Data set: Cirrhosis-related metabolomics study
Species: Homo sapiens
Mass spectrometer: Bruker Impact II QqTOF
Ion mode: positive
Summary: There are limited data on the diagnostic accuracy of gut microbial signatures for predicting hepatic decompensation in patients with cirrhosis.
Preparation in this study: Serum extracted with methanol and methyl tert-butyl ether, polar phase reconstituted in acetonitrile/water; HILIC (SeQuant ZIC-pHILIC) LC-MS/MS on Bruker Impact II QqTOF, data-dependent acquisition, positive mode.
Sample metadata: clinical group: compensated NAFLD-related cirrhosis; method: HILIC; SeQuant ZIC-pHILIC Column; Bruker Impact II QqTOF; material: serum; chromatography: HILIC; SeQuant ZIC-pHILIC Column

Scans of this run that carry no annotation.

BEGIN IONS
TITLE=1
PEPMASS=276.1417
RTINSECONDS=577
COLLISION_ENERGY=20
100.1155 100
274.2426 75
276.1425 43
88.0787 21
260.2283 14
274.2787 13
184.0582 12
256.2335 11
END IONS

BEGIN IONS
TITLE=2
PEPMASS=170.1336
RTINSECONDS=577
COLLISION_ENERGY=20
111.0950 100
70.0680 47
68.0524 39
100.0798 10
END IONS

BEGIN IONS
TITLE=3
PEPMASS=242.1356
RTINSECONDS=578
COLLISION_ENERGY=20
132.0810 100
168.0621 20
90.0583 19
129.0710 9
170.0594 7
186.0712 4
END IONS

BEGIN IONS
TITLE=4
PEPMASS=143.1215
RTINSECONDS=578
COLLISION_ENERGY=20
85.0315 100
69.0365 34
END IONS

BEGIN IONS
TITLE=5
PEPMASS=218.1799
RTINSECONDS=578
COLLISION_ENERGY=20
104.1104 100
END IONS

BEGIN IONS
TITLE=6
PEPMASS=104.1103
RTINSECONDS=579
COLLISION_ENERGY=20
104.1104 100
END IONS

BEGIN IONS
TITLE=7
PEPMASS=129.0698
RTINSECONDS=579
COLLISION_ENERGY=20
90.0581 100
83.0637 21
86.0630 20
68.0520 15
87.0583 6
86.0989 4
114.0700 4
END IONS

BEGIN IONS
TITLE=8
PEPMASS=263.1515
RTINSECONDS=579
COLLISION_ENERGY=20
132.0813 100
90.0579 16
133.0828 4
104.1115 3
END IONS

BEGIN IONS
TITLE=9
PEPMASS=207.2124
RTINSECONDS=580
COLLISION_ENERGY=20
104.1106 100
105.1141 5
END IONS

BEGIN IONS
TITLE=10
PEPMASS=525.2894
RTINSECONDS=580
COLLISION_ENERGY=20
132.0810 100
263.1531 79
184.0777 71
104.1108 70
END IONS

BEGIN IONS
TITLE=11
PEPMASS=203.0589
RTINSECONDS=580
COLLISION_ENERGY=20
104.1104 100
123.0844 25
85.0322 22
118.0687 17
146.0638 17
188.0767 17
95.0890 16
81.0725 10
132.0842 9
END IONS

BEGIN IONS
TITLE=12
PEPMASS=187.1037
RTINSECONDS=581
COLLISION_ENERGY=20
118.0683 100
END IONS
